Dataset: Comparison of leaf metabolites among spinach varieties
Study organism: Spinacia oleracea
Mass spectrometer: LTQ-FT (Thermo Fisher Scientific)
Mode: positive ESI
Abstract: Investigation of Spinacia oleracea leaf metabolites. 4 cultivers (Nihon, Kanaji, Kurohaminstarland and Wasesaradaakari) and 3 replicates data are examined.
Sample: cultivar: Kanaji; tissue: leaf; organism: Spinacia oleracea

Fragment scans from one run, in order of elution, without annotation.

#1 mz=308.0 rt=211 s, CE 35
175.2,7.7%|180.2,3.9%|202.0,30.2%|208.1,8.5%|209.2,8.9%|
216.2,2.6%|238.0,3.3%|244.1,90.9%|245.0,15.2%|266.0,39.3%|
280.1,100.0%

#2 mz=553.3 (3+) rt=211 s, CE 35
425.9,13.7%|451.3,17.7%|481.2,10.3%|510.7,11.2%|529.5,14.8%|
533.7,20.3%|541.9,31.2%|575.4,13.5%|583.3,10.7%|632.0,52.6%|
676.4,26.5%|677.5,10.3%|680.5,13.5%|681.8,10.9%|690.5,100.0%|
701.5,24.8%|733.0,18.5%|747.2,11.6%

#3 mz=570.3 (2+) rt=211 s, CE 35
408.4,2.2%|440.4,2.5%|449.1,2.9%|483.0,6.8%|491.9,6.3%|
505.7,5.4%|506.4,2.0%|539.5,9.1%|541.5,100.0%|548.3,2.7%|
561.5,15.2%

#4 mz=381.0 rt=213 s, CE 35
312.0,42.2%|313.0,100.0%

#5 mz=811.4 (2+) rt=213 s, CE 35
665.8,4.4%|666.5,17.7%|680.2,50.0%|680.9,15.0%|722.8,11.8%|
723.5,6.5%|736.8,100.0%|737.5,31.5%|788.3,23.0%|789.0,8.8%|
793.1,5.5%|793.8,4.9%|994.5,3.7%|1066.6,7.1%|1164.6,7.6%|
1165.5,18.6%|1166.5,5.3%|1222.5,7.8%

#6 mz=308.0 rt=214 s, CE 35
175.0,7.1%|202.0,27.7%|208.1,6.7%|209.2,7.4%|216.0,2.4%|
238.1,2.8%|244.1,84.2%|245.1,11.2%|266.0,41.8%|280.0,100.0%

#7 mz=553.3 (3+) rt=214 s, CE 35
426.1,28.7%|457.2,41.8%|460.5,44.0%|484.5,17.7%|498.6,27.4%|
519.6,25.4%|529.6,26.1%|533.4,56.3%|542.1,26.4%|575.4,45.7%|
576.3,24.5%|621.9,32.3%|631.9,51.9%|667.9,17.8%|682.2,22.9%|
690.5,100.0%|691.5,18.4%|747.0,28.4%

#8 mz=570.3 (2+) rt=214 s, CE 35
408.3,2.4%|483.0,6.5%|491.8,4.4%|505.9,7.2%|539.5,8.2%|
541.5,100.0%|548.3,2.3%|561.5,13.1%

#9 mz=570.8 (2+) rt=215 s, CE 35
483.1,5.9%|492.0,5.0%|506.0,6.9%|539.6,6.5%|541.5,100.0%|
542.3,13.0%|561.5,14.8%

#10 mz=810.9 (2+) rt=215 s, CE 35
666.0,28.0%|680.0,82.3%|680.9,6.1%|722.6,33.8%|727.4,7.8%|
728.2,4.2%|736.3,100.0%|736.9,71.2%|788.2,30.0%|793.3,14.1%|
793.9,4.5%|994.5,5.5%|1065.4,12.8%|1066.4,7.5%|1164.5,24.9%|
1165.5,15.2%|1221.6,10.4%|1222.6,7.6%

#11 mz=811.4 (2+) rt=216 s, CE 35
666.2,18.1%|667.0,3.7%|679.9,12.8%|680.6,43.3%|723.0,12.1%|
727.6,2.8%|728.5,3.9%|736.9,100.0%|737.9,3.3%|788.4,19.9%|
793.4,5.9%|1065.6,3.6%|1066.4,8.9%|1067.4,3.4%|1164.7,8.8%|
1165.5,15.0%|1166.5,4.2%|1222.6,6.7%

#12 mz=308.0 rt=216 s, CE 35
175.1,10.0%|180.2,2.2%|202.1,30.7%|208.1,7.2%|209.1,10.2%|
216.1,2.2%|223.0,2.9%|238.1,2.6%|244.0,97.1%|245.1,11.5%|
266.0,49.4%|280.0,100.0%

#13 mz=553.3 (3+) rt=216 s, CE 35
425.7,18.6%|451.4,9.7%|466.4,9.8%|473.6,9.5%|481.1,10.6%|
529.6,14.1%|533.6,24.2%|541.9,35.2%|575.4,41.9%|622.0,29.2%|
631.9,42.2%|668.1,11.7%|676.6,34.4%|690.5,100.0%|691.3,12.8%|
701.4,16.8%|733.0,21.1%|747.3,12.8%

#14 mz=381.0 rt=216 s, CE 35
312.0,33.3%|313.0,100.0%

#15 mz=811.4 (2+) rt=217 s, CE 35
665.8,6.9%|666.5,9.3%|680.3,57.6%|722.7,12.8%|727.8,4.4%|
736.7,100.0%|737.5,25.1%|788.3,20.3%|788.9,6.9%|793.3,3.5%|
794.0,7.7%|1065.5,5.3%|1066.5,6.7%|1164.6,10.1%|1165.6,16.3%|
1166.5,4.0%|1221.6,4.1%|1222.5,7.9%

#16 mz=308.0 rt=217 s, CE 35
175.1,7.5%|180.2,3.9%|202.0,29.2%|208.1,7.3%|209.1,9.3%|
216.2,2.3%|223.0,2.2%|238.0,2.2%|244.1,93.7%|245.1,10.9%|
265.9,47.9%|280.0,100.0%

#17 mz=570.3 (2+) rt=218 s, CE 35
408.4,2.9%|449.0,2.0%|483.0,4.8%|492.0,5.9%|505.8,4.8%|
506.4,2.4%|539.6,7.1%|541.5,100.0%|561.6,12.3%

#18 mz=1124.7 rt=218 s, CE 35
864.5,2.7%|995.6,6.7%|1038.7,3.5%|1062.7,2.1%|1066.6,100.0%|
1067.7,2.3%|1096.6,2.7%|1106.6,23.8%

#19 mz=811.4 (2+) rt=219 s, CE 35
666.2,12.7%|666.9,5.3%|680.2,60.5%|681.0,17.0%|722.8,16.2%|
727.6,4.7%|728.6,4.8%|736.8,100.0%|737.5,33.9%|788.5,26.3%|
793.7,9.4%|802.1,5.5%|995.5,5.8%|1066.5,7.1%|1164.4,9.4%|
1165.5,23.8%|1166.7,6.6%|1222.5,7.9%

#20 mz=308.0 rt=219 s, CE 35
175.1,9.2%|180.2,3.4%|202.1,25.0%|208.2,7.9%|209.2,7.9%|
216.0,3.3%|223.0,2.2%|238.1,2.2%|244.1,81.2%|245.1,14.3%|
266.0,48.5%|280.0,100.0%

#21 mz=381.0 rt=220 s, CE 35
312.0,30.9%|313.0,100.0%

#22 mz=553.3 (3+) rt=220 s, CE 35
451.6,28.7%|468.3,36.1%|474.0,28.3%|489.6,46.2%|494.7,19.1%|
527.7,61.0%|528.4,24.8%|538.3,30.0%|541.7,39.5%|583.2,23.5%|
631.9,28.5%|681.9,33.0%|688.7,16.7%|690.3,65.0%|691.0,100.0%|
701.5,34.2%|733.1,21.6%|746.8,30.0%

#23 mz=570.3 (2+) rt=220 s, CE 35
408.4,3.4%|440.4,3.0%|483.0,4.9%|491.9,6.1%|505.8,4.1%|
506.4,2.2%|539.5,6.6%|541.5,100.0%|561.3,8.1%|561.9,4.9%

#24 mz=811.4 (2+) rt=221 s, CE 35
665.8,5.4%|666.4,17.5%|680.2,61.9%|681.0,15.6%|722.9,18.6%|
727.6,6.7%|728.3,4.3%|736.7,100.0%|737.6,34.0%|788.5,18.9%|
793.7,16.2%|1065.4,5.2%|1066.4,11.1%|1067.6,4.3%|1164.5,10.1%|
1165.6,24.0%|1166.6,4.3%|1222.5,9.6%

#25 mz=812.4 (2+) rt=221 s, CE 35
666.2,7.4%|667.2,10.1%|680.6,36.1%|681.4,38.6%|723.8,11.2%|
729.0,5.1%|736.8,28.5%|737.7,100.0%|738.4,9.6%|789.3,21.8%|
790.0,6.8%|794.6,13.6%|1066.5,4.9%|1068.5,4.7%|1165.6,8.0%|
1166.5,13.1%|1167.6,9.1%|1224.5,6.1%

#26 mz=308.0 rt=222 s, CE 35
175.1,8.6%|180.2,3.7%|202.0,29.0%|208.2,7.4%|209.2,9.7%|
216.1,2.2%|238.0,2.5%|244.0,84.2%|245.0,13.1%|266.0,45.7%|
280.1,100.0%

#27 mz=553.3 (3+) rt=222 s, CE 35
451.3,25.8%|457.0,44.3%|460.7,31.2%|481.4,45.2%|489.9,33.0%|
527.6,24.9%|533.6,38.8%|538.5,52.2%|541.8,67.5%|575.3,45.6%|
631.8,97.4%|632.6,82.6%|676.4,77.5%|682.2,47.1%|690.2,100.0%|
691.0,95.3%|701.5,55.2%|733.0,42.3%

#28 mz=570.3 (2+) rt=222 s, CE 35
408.5,2.6%|440.2,2.6%|483.0,5.6%|491.9,4.5%|506.0,5.8%|
539.6,8.1%|541.5,100.0%|548.5,3.6%|561.5,12.1%

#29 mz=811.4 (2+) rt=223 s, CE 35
666.2,11.5%|666.8,4.6%|679.8,7.7%|680.4,47.5%|722.7,10.2%|
723.5,4.2%|736.9,100.0%|737.9,4.7%|788.4,18.6%|793.5,9.2%|
995.5,3.9%|1065.5,3.8%|1066.5,5.9%|1164.5,8.1%|1165.5,15.5%|
1166.6,5.9%|1221.5,2.9%|1222.5,7.5%

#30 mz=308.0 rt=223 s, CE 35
175.1,7.5%|180.1,4.0%|202.1,28.2%|208.2,8.0%|209.2,9.8%|
216.1,2.2%|238.1,3.3%|244.1,84.2%|245.2,10.8%|266.0,49.3%|
280.0,100.0%

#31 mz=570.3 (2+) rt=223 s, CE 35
408.3,2.3%|448.9,2.1%|483.0,6.4%|491.9,5.5%|506.0,7.9%|
539.5,7.5%|541.5,100.0%|561.5,12.8%

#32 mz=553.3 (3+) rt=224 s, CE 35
425.8,16.2%|457.0,19.8%|466.3,16.2%|481.4,22.1%|483.7,19.7%|
504.3,15.7%|528.0,17.3%|533.5,28.5%|538.5,18.7%|541.3,27.8%|
573.3,16.5%|575.3,25.2%|622.6,22.1%|632.0,48.8%|676.6,44.0%|
690.4,100.0%|701.1,33.1%|733.4,24.0%

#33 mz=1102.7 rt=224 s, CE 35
339.1,7.6%|357.4,5.8%|485.2,14.5%|486.2,19.1%|536.3,5.3%|
607.3,9.2%|608.3,10.0%|647.3,20.4%|648.4,27.8%|665.2,69.4%|
666.4,100.0%|860.3,4.7%|892.4,8.5%|893.5,7.7%|971.5,8.5%|
1044.5,22.4%|1074.4,5.4%|1084.5,49.7%

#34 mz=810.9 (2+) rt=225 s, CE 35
308.2,2.3%|666.0,14.9%|680.0,47.7%|680.9,4.4%|722.6,12.6%|
727.6,5.6%|736.6,100.0%|787.8,9.3%|788.5,10.7%|793.2,8.0%|
994.4,4.6%|995.4,2.2%|1065.4,7.5%|1066.4,3.1%|1164.5,16.9%|
1165.5,10.0%|1221.5,7.6%|1222.6,3.6%

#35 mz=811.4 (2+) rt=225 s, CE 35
666.2,16.1%|679.8,9.6%|680.5,54.8%|722.8,12.7%|723.5,3.6%|
736.8,100.0%|737.5,35.0%|788.4,20.4%|793.7,9.4%|802.2,4.8%|
1065.5,4.0%|1066.5,8.9%|1164.4,6.9%|1165.4,21.0%|1166.5,6.1%|
1221.7,3.7%|1222.6,7.4%|1223.5,3.5%

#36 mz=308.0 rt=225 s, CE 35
175.1,7.7%|180.1,3.2%|202.0,31.4%|208.1,5.6%|209.2,9.7%|
223.1,2.9%|238.0,2.9%|244.1,96.2%|245.1,13.2%|266.0,50.3%|
280.0,100.0%

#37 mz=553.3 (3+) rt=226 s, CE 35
451.3,32.7%|457.1,60.1%|460.9,31.2%|468.0,34.6%|533.3,30.6%|
538.5,32.4%|541.8,43.8%|575.5,76.9%|621.6,30.5%|631.8,100.0%|
632.5,91.1%|676.5,83.4%|681.6,36.9%|690.1,91.5%|690.7,92.0%|
701.6,62.4%|733.1,56.4%|747.0,48.1%

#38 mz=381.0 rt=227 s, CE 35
312.0,36.5%|312.9,100.0%

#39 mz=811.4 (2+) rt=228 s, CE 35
308.1,3.5%|666.2,10.2%|667.0,2.9%|680.4,53.1%|722.7,10.3%|
723.5,6.6%|736.9,100.0%|738.0,3.7%|788.3,12.5%|789.0,8.8%|
793.6,10.4%|1065.6,3.7%|1066.6,5.1%|1164.7,8.1%|1165.5,14.7%|
1166.6,4.1%|1222.6,5.0%|1223.6,2.8%

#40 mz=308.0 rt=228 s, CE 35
175.1,8.7%|180.1,3.8%|202.0,29.6%|208.1,10.9%|209.1,8.0%|
215.9,2.4%|222.9,4.1%|237.9,2.8%|244.1,100.0%|245.1,14.8%|
265.9,56.6%|280.1,99.6%

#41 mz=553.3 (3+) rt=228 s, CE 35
425.8,21.7%|457.1,19.3%|460.8,23.7%|481.1,19.2%|489.3,22.9%|
489.9,19.2%|527.7,19.3%|533.1,21.9%|533.8,18.9%|538.3,18.9%|
541.7,29.3%|575.5,42.1%|622.1,25.0%|632.0,52.7%|676.5,41.7%|
690.5,100.0%|701.4,34.6%|733.1,31.3%

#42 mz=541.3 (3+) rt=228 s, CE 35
404.7,2.1%|453.7,2.5%|456.2,4.3%|482.2,4.9%|491.5,21.8%|
497.9,8.7%|509.6,14.0%|525.7,8.7%|582.6,5.7%|626.2,2.1%|
680.0,10.3%|736.2,100.0%|736.9,72.6%|808.3,2.5%

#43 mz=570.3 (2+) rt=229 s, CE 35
408.4,3.3%|440.4,2.5%|449.1,2.3%|483.0,5.0%|491.9,4.6%|
505.8,4.7%|506.5,2.4%|539.3,2.4%|539.9,2.8%|541.5,100.0%|
542.4,8.7%|561.5,14.4%

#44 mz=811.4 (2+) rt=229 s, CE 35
665.9,5.4%|666.5,12.7%|679.8,13.2%|680.5,47.4%|722.8,8.4%|
723.5,4.5%|727.7,4.9%|736.7,100.0%|737.4,24.4%|788.3,16.1%|
788.9,6.5%|793.3,6.7%|794.0,5.3%|1065.5,4.7%|1066.4,6.6%|
1164.5,11.4%|1165.5,14.4%|1222.5,7.2%

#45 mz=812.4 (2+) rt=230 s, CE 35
666.6,11.3%|667.5,7.8%|680.5,39.2%|681.4,41.9%|723.1,8.3%|
724.0,14.3%|736.8,28.2%|737.7,100.0%|738.5,16.7%|789.5,30.2%|
794.3,5.5%|794.9,10.5%|1066.5,4.7%|1068.6,5.1%|1165.5,9.9%|
1166.6,13.5%|1167.5,11.7%|1224.6,4.7%

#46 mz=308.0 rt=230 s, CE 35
175.1,11.1%|180.2,3.5%|202.0,25.6%|208.1,6.2%|209.2,9.5%|
216.1,3.0%|238.1,2.5%|244.1,88.0%|245.1,11.0%|266.0,48.4%|
280.0,100.0%

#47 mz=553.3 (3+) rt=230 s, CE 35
457.0,39.0%|473.7,22.0%|481.5,46.8%|489.9,21.4%|490.9,25.1%|
498.5,22.3%|504.7,26.6%|529.4,29.8%|541.9,27.4%|575.2,51.5%|
583.4,23.9%|631.8,60.7%|632.4,38.5%|681.6,38.9%|690.5,100.0%|
691.2,26.0%|733.2,23.9%|747.4,34.1%

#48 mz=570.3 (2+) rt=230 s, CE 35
408.3,2.6%|440.3,2.3%|483.0,5.6%|491.8,3.3%|492.4,2.2%|
506.1,7.7%|539.6,8.4%|541.5,100.0%|548.4,2.2%|561.5,13.9%

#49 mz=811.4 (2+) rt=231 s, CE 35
666.3,7.6%|667.0,4.9%|680.4,54.1%|722.8,11.2%|727.7,4.5%|
736.9,100.0%|737.9,5.9%|788.3,12.1%|789.0,7.3%|793.6,8.2%|
794.5,3.1%|1065.4,4.0%|1066.4,6.7%|1164.6,6.5%|1165.5,13.0%|
1166.5,5.7%|1222.5,6.6%|1223.6,3.2%

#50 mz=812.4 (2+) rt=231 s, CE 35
666.1,5.1%|666.8,5.4%|667.4,9.6%|680.6,38.9%|681.4,38.0%|
723.1,10.8%|723.9,8.7%|728.7,5.9%|736.7,29.1%|737.7,100.0%|
738.4,14.0%|789.3,23.4%|794.6,13.1%|1067.4,5.2%|1165.5,11.4%|
1166.5,11.7%|1167.5,10.5%|1223.7,5.3%

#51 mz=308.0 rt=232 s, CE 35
175.1,5.7%|180.2,3.1%|202.1,25.2%|208.1,6.7%|209.2,9.0%|
216.1,2.1%|223.1,2.5%|238.1,2.6%|244.1,84.0%|245.1,15.6%|
266.0,45.0%|280.0,100.0%

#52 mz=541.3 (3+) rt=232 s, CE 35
482.0,2.6%|491.3,11.1%|497.7,3.5%|509.6,9.3%|525.7,6.7%|
626.3,2.7%|680.0,5.7%|736.5,100.0%

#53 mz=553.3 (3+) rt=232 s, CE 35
425.9,19.6%|451.4,15.5%|457.0,17.6%|466.6,13.9%|481.2,13.1%|
489.6,12.8%|532.2,12.9%|541.7,31.2%|575.4,40.7%|621.8,18.5%|
631.8,36.4%|632.6,19.1%|676.5,37.0%|690.5,100.0%|691.4,15.1%|
701.5,25.4%|733.0,24.2%|747.2,13.5%

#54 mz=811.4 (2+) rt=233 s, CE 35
666.2,15.8%|680.2,52.8%|680.9,13.9%|722.8,15.0%|723.6,4.0%|
728.1,6.1%|736.7,100.0%|737.4,33.1%|788.3,17.7%|789.0,7.6%|
793.6,11.2%|995.5,4.0%|1065.6,4.6%|1066.5,5.5%|1164.5,8.9%|
1165.5,15.8%|1166.5,4.8%|1222.5,8.9%

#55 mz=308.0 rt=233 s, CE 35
175.1,7.8%|180.2,3.7%|202.1,26.6%|208.1,9.1%|209.2,10.4%|
238.1,3.0%|244.1,87.1%|245.0,12.3%|266.0,52.0%|280.0,100.0%

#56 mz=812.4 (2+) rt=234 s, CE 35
666.6,8.5%|667.3,8.7%|680.5,34.5%|681.4,35.8%|723.2,7.6%|
724.0,9.0%|729.1,8.0%|736.7,20.0%|737.8,100.0%|789.4,21.1%|
794.6,13.1%|1066.5,4.3%|1067.4,4.0%|1165.5,9.2%|1166.5,10.1%|
1167.5,11.0%|1223.6,6.0%|1224.6,4.2%

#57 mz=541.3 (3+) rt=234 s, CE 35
491.3,11.5%|497.8,4.8%|509.6,10.7%|525.6,5.0%|680.1,5.2%|
736.5,100.0%|737.5,2.5%

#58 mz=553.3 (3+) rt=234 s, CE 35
425.9,18.8%|457.2,23.0%|466.6,29.0%|468.3,39.6%|510.9,27.0%|
534.0,37.1%|542.2,24.3%|575.5,31.5%|579.7,19.3%|583.2,16.8%|
632.1,80.7%|637.2,23.1%|676.3,37.1%|677.1,36.5%|681.7,17.3%|
690.5,100.0%|701.6,30.8%|747.1,25.8%

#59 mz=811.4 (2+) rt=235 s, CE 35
666.2,14.0%|667.0,5.5%|680.2,50.3%|680.9,12.1%|722.8,13.2%|
723.5,3.4%|728.0,6.6%|736.7,100.0%|737.4,26.1%|788.4,22.9%|
793.5,9.7%|995.4,5.0%|1065.5,3.6%|1066.5,8.2%|1164.5,8.8%|
1165.6,19.2%|1166.6,4.8%|1222.5,6.7%

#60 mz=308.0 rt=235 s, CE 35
175.1,7.3%|180.3,2.5%|202.0,23.0%|208.1,7.5%|209.2,8.3%|
238.0,3.2%|244.1,87.6%|245.1,11.9%|265.9,53.9%|280.1,100.0%
